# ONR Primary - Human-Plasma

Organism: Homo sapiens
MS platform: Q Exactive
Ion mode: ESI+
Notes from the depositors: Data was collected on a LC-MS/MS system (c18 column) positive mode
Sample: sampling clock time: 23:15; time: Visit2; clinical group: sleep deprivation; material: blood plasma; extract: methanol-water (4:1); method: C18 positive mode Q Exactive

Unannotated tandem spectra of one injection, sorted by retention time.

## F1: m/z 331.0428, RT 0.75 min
[
56.965/432
125.107/119
142.017/65
164.023/129
199.075/233
217.086/129
225.055/567
231.065/66
243.065/658
261.075/197
269.043/334
287.055/999
305.065/329
331.046/579
]

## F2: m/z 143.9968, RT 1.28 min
[
84.960/999
97.008/172
102.970/264
120.024/477
120.981/121
122.019/346
]

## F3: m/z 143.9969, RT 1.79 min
[
84.960/999
97.008/212
102.013/47
102.970/242
120.024/553
120.981/117
122.019/450
]

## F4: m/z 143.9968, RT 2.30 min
[
78.997/50
84.960/999
97.007/318
102.013/48
102.970/275
120.023/739
120.981/92
122.019/604
]

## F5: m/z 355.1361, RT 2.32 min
[
190.123/314
212.924/60
355.136/999
]

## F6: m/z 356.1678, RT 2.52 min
[
60.029/33
62.933/35
66.930/32
70.929/30
92.121/32
356.169/999
]

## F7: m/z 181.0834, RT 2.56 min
[
56.965/835
68.922/43
97.991/264
116.002/275
116.972/999
134.012/228
134.996/45
135.008/104
139.988/97
140.068/217
140.951/190
148.962/101
]

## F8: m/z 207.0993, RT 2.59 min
[
84.960/999
102.970/242
120.981/76
125.986/139
143.997/449
162.007/70
184.969/43
207.099/630
]

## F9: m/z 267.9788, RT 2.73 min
[
117.057/367
143.073/248
225.968/999
267.979/263
]

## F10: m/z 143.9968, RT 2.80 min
[
78.997/69
84.960/999
97.008/286
102.013/53
102.970/248
120.024/815
120.980/128
121.966/56
122.019/851
]

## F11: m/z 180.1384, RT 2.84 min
[
56.965/999
97.991/424
116.002/426
116.972/193
134.012/272
139.988/73
180.138/734
]

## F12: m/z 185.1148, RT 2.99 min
[
61.928/40
84.960/999
102.970/165
120.981/68
141.110/42
143.996/147
162.007/161
175.107/41
185.115/466
]

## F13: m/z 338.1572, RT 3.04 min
[
50.844/30
63.684/29
75.844/29
90.109/36
123.696/32
300.661/33
338.158/999
]

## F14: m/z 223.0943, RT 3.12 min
[
199.996/286
205.132/177
223.094/999
]

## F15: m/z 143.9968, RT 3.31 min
[
60.958/77
78.997/53
79.018/148
84.960/976
88.023/117
97.007/329
102.013/56
102.970/238
120.023/739
120.981/104
121.966/58
122.019/999
]

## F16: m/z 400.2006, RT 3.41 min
[
242.107/81
270.138/234
338.202/112
343.892/58
394.031/66
400.200/999
]

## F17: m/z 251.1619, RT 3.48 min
[
80.948/57
83.930/36
105.118/40
117.962/48
229.074/61
247.085/56
251.161/999
]

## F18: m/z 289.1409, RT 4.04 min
[
55.018/56
90.977/579
160.022/109
213.048/79
220.934/122
243.094/72
289.140/999
]

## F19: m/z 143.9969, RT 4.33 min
[
60.958/123
79.018/169
84.960/961
88.023/115
97.008/262
102.970/203
120.024/471
120.981/112
121.966/95
122.019/999
]

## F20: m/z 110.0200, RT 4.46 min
[
67.055/203
87.004/999
96.009/167
]

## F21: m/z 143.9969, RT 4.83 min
[
56.965/100
60.958/102
62.929/221
70.013/111
79.018/665
84.960/654
88.023/433
97.007/125
102.970/132
103.955/128
120.023/342
121.966/999
122.019/887
]

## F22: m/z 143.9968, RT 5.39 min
[
60.958/66
62.930/150
79.018/256
84.960/344
88.023/183
97.008/70
102.970/125
103.955/73
120.023/132
120.965/72
120.981/52
121.966/999
122.019/401
]

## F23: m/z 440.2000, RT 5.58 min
[
252.012/100
432.864/85
440.201/999
]

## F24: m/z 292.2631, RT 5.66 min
[
75.030/36
132.065/238
160.060/329
292.263/999
]

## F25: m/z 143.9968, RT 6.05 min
[
56.965/106
60.958/76
62.929/204
70.013/114
79.018/632
84.960/347
88.023/510
102.970/87
103.955/80
120.023/96
120.965/73
120.980/43
121.966/999
122.019/196
]

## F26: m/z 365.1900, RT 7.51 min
[
63.070/52
64.009/47
85.119/52
88.958/48
279.104/107
281.120/318
283.136/113
297.115/85
299.130/320
301.146/999
319.156/935
320.160/83
337.169/93
]

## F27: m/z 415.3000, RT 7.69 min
[
90.948/48
119.085/97
156.001/50
376.318/999
377.322/630
378.325/218
387.738/50
]

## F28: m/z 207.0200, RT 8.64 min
[
80.948/66
113.964/58
115.964/999
116.972/52
124.087/66
133.975/332
148.087/43
156.991/42
165.114/101
165.991/51
184.001/106
]

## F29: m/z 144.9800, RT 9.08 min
[
62.929/223
103.956/107
121.966/999
144.982/43
]

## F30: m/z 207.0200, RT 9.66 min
[
115.964/999
116.972/54
133.975/399
156.991/41
165.991/53
184.001/108
]
